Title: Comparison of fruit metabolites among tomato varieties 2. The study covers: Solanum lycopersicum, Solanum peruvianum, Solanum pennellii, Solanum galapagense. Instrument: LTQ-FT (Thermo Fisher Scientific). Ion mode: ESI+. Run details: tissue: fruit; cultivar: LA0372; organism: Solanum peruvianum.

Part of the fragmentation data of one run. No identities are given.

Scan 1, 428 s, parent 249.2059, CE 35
(173.012 m/z, 999) | (115.009 m/z, 300) | (117.116 m/z, 118) | (231.073 m/z, 96) | (175.083 m/z, 71) | (101.034 m/z, 67) | (132.953 m/z, 24) | (97.112 m/z, 16) | (191.129 m/z, 12) | (193.131 m/z, 12)

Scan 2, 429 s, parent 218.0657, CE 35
(154.077 m/z, 999) | (172.075 m/z, 955) | (200.050 m/z, 889) | (182.081 m/z, 156) | (127.950 m/z, 119) | (197.149 m/z, 40) | (201.103 m/z, 23) | (174.077 m/z, 18) | (203.247 m/z, 15) | (173.082 m/z, 15) | (176.200 m/z, 14) | (130.073 m/z, 14) | (188.193 m/z, 14) | (112.145 m/z, 12) | (121.974 m/z, 10)

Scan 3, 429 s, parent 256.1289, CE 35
(155.057 m/z, 999) | (114.098 m/z, 260) | (124.136 m/z, 254) | (238.132 m/z, 45) | (210.115 m/z, 42) | (212.223 m/z, 37) | (239.094 m/z, 34) | (220.769 m/z, 19) | (111.092 m/z, 18) | (126.160 m/z, 17) | (228.080 m/z, 16) | (186.172 m/z, 13) | (142.080 m/z, 11) | (143.095 m/z, 10) | (168.111 m/z, 10)

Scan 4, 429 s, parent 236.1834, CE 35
(86.104 m/z, 999) | (87.082 m/z, 578) | (166.112 m/z, 406) | (151.164 m/z, 38) | (218.156 m/z, 37) | (219.219 m/z, 23) | (190.085 m/z, 23) | (176.084 m/z, 22) | (221.181 m/z, 16)

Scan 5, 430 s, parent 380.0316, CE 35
(311.938 m/z, 999)

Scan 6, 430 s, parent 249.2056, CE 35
(173.104 m/z, 999) | (115.119 m/z, 295) | (116.974 m/z, 117) | (231.163 m/z, 97) | (101.082 m/z, 72) | (174.965 m/z, 65) | (193.184 m/z, 15) | (135.059 m/z, 10)

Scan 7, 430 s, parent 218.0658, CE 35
(200.075 m/z, 999) | (172.104 m/z, 989) | (154.186 m/z, 757) | (182.076 m/z, 161) | (128.124 m/z, 115) | (201.066 m/z, 57) | (197.036 m/z, 40) | (156.182 m/z, 32) | (190.079 m/z, 31) | (193.835 m/z, 20) | (116.993 m/z, 19) | (120.103 m/z, 18) | (208.948 m/z, 18) | (188.085 m/z, 17) | (149.054 m/z, 16) | (113.966 m/z, 16) | (174.133 m/z, 13) | (170.206 m/z, 11)

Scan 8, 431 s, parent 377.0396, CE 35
(308.984 m/z, 999) | (307.996 m/z, 344) | (215.147 m/z, 14) | (201.046 m/z, 12)

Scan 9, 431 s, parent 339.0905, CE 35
(177.065 m/z, 999) | (160.138 m/z, 721) | (321.020 m/z, 470) | (322.188 m/z, 419) | (303.018 m/z, 82) | (141.081 m/z, 72) | (127.132 m/z, 43) | (249.145 m/z, 33) | (292.221 m/z, 23) | (219.052 m/z, 23) | (250.969 m/z, 21) | (304.193 m/z, 21) | (279.108 m/z, 20) | (202.214 m/z, 20) | (271.972 m/z, 14) | (145.048 m/z, 12) | (293.037 m/z, 12) | (243.007 m/z, 11)

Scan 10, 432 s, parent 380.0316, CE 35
(311.919 m/z, 999)

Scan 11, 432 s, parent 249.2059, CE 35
(173.102 m/z, 999) | (115.091 m/z, 358) | (117.125 m/z, 153) | (231.161 m/z, 82) | (175.006 m/z, 70) | (101.117 m/z, 59) | (191.193 m/z, 17) | (132.995 m/z, 14) | (135.139 m/z, 12) | (159.135 m/z, 11)

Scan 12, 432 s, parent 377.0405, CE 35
(308.982 m/z, 999) | (308.039 m/z, 335) | (201.063 m/z, 14) | (215.007 m/z, 13)
